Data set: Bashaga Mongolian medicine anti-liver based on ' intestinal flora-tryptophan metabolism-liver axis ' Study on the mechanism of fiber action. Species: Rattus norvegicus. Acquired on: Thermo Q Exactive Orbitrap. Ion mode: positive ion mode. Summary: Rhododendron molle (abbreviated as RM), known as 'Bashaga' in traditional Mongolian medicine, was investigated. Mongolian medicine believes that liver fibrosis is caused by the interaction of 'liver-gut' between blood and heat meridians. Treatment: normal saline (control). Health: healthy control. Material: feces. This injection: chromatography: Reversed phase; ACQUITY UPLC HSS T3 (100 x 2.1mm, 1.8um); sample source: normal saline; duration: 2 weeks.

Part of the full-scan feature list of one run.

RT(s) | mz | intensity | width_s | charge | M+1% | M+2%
205 | 446.2947 | 7.2e5 | 8 | - | - | -
205 | 532.2696 | 6.9e5 | 15 | - | - | -
205 | 158.1906 | 6.9e5 | 10 | - | - | -
205 | 175.1485 | 6.3e5 | 17 | - | - | -
205 | 255.2110 | 5.7e5 | 19 | - | - | -
205 | 330.2642 | 5.0e5 | 19 | - | - | -
205 | 193.0862 | 4.0e5 | 23 | - | - | -
205 | 193.1590 | 3.9e5 | 29 | - | - | -
205 | 153.0913 | 3.6e5 | 66 | - | - | -
205 | 111.5223 | 3.4e5 | 34 | - | - | -
205 | 123.0809 | 3.0e5 | 57 | - | - | -
205 | 269.1902 | 2.9e5 | 8 | - | - | -
205 | 129.0703 | 2.3e5 | 32 | - | - | -
207 | 331.1181 | 1.8e6 | 8 | - | - | -
207 | 191.0818 | 1.6e6 | 8 | - | - | -
207 | 241.1800 | 1.3e6 | 6 | - | - | -
207 | 174.1856 | 1.3e6 | 6 | - | - | -
207 | 346.2592 | 1.0e6 | 10 | - | - | -
207 | 390.2853 | 1.0e6 | 8 | - | - | -
207 | 365.1960 | 9.1e5 | 17 | - | - | -
207 | 598.3592 | 9.0e5 | 6 | - | - | -
207 | 259.1907 | 7.6e5 | 6 | - | - | -
207 | 183.1019 | 6.4e5 | 21 | - | - | -
207 | 166.9910 | 5.9e5 | 48 | - | - | -
207 | 435.2863 | 5.0e5 | 19 | - | - | -
207 | 273.2216 | 3.6e5 | 15 | - | - | -
207 | 112.9673 | 3.4e5 | 88 | - | - | -
207 | 415.2846 | 2.0e5 | 19 | - | - | -
209 | 109.0229 | 1.2e6 | 76 | - | - | -
209 | 313.2376 | 9.2e5 | 15 | - | - | -
209 | 253.1437 | 8.4e5 | 25 | - | - | -
209 | 349.2587 | 8.2e5 | 13 | - | - | -
209 | 326.2693 | 6.5e5 | 8 | - | - | -
209 | 344.2798 | 4.6e5 | 13 | - | - | -
209 | 271.1544 | 4.1e5 | 40 | - | - | -
209 | 102.5361 | 3.7e5 | 30 | - | - | -
209 | 102.0919 | 3.2e5 | 10 | - | - | -
211 | 426.0638 | 1.7e6 | 11 | - | - | -
211 | 385.0374 | 1.6e6 | 8 | - | - | -
211 | 150.0917 | 1.6e6 | 13 | - | - | -
211 | 383.2048 | 1.1e6 | 13 | - | - | -
211 | 371.2417 | 9.4e5 | 15 | - | - | -
211 | 439.3175 | 8.9e5 | 17 | - | - | -
211 | 416.3374 | 8.3e5 | 8 | - | - | -
211 | 331.2482 | 8.1e5 | 13 | - | - | -
211 | 289.1801 | 7.6e5 | 23 | - | - | -
211 | 168.1023 | 7.0e5 | 11 | - | - | -
211 | 335.1858 | 6.2e5 | 15 | - | - | -
211 | 149.0600 | 6.1e5 | 30 | - | - | -
211 | 207.0655 | 5.8e5 | 19 | - | - | -
211 | 297.1693 | 5.2e5 | 40 | - | - | -
211 | 277.1439 | 5.1e5 | 19 | - | - | -
211 | 273.1687 | 4.6e5 | 19 | - | - | -
211 | 339.2292 | 4.6e5 | 15 | - | - | -
211 | 133.0651 | 4.1e5 | 32 | - | - | -
211 | 374.2909 | 3.9e5 | 8 | - | - | -
211 | 185.1175 | 3.8e5 | 29 | - | - | -
211 | 121.0653 | 3.6e5 | 32 | - | - | -
211 | 257.1751 | 2.9e5 | 17 | - | - | -
211 | 157.1015 | 2.9e5 | 45 | - | - | -
211 | 416.3013 | 2.8e5 | 17 | - | - | -
211 | 296.2306 | 2.7e5 | 21 | - | - | -
211 | 179.1434 | 2.7e5 | 15 | - | - | -
211 | 485.2891 | 2.1e5 | 21 | - | - | -
211 | 293.1750 | 2.1e5 | 28 | - | - | -
213 | 229.1438 | 1.3e6 | 11 | - | - | -
213 | 239.1644 | 8.4e5 | 19 | - | - | -
213 | 241.1437 | 8.0e5 | 13 | - | - | -
213 | 398.3102 | 6.6e5 | 11 | - | - | -
213 | 448.2806 | 5.7e5 | 11 | - | - | -
213 | 323.1968 | 4.4e5 | 8 | - | - | -
213 | 427.2317 | 3.7e5 | 21 | - | - | -
213 | 343.2117 | 2.7e5 | 34 | - | - | -
213 | 337.1636 | 2.6e5 | 19 | - | - | -
216 | 621.2922 | 1.7e6 | 9 | 1 | 44 | -
216 | 251.1281 | 1.1e6 | 11 | - | - | -
216 | 430.3170 | 9.0e5 | 9 | - | - | -
216 | 307.1905 | 7.7e5 | 32 | 1 | 31 | -
216 | 281.1751 | 6.4e5 | 38 | - | - | -
216 | 188.0709 | 6.1e5 | 9 | - | - | -
216 | 432.2968 | 5.2e5 | 9 | - | - | -
216 | 463.3055 | 4.2e5 | 30 | - | - | -
216 | 299.2009 | 4.2e5 | 28 | - | - | -
216 | 441.3000 | 4.0e5 | 38 | - | - | -
216 | 295.1534 | 4.0e5 | 30 | - | - | -
216 | 339.1796 | 3.9e5 | 26 | - | - | -
216 | 125.0965 | 3.8e5 | 34 | - | - | -
216 | 109.1018 | 3.7e5 | 44 | - | - | -
216 | 461.3266 | 3.6e5 | 32 | - | - | -
216 | 167.0706 | 3.5e5 | 40 | - | - | -
216 | 217.1591 | 3.2e5 | 11 | - | - | -
216 | 627.3391 | 3.2e5 | 17 | - | - | -
216 | 163.0756 | 3.2e5 | 55 | - | - | -
216 | 425.2155 | 3.1e5 | 17 | - | - | -
216 | 465.3218 | 3.0e5 | 30 | - | - | -
216 | 271.2060 | 2.9e5 | 32 | - | - | -
216 | 215.1435 | 2.8e5 | 13 | - | - | -
216 | 329.2116 | 2.8e5 | 19 | - | - | -
216 | 122.0604 | 2.6e5 | 93 | - | - | -
216 | 171.1172 | 2.5e5 | 23 | - | - | -
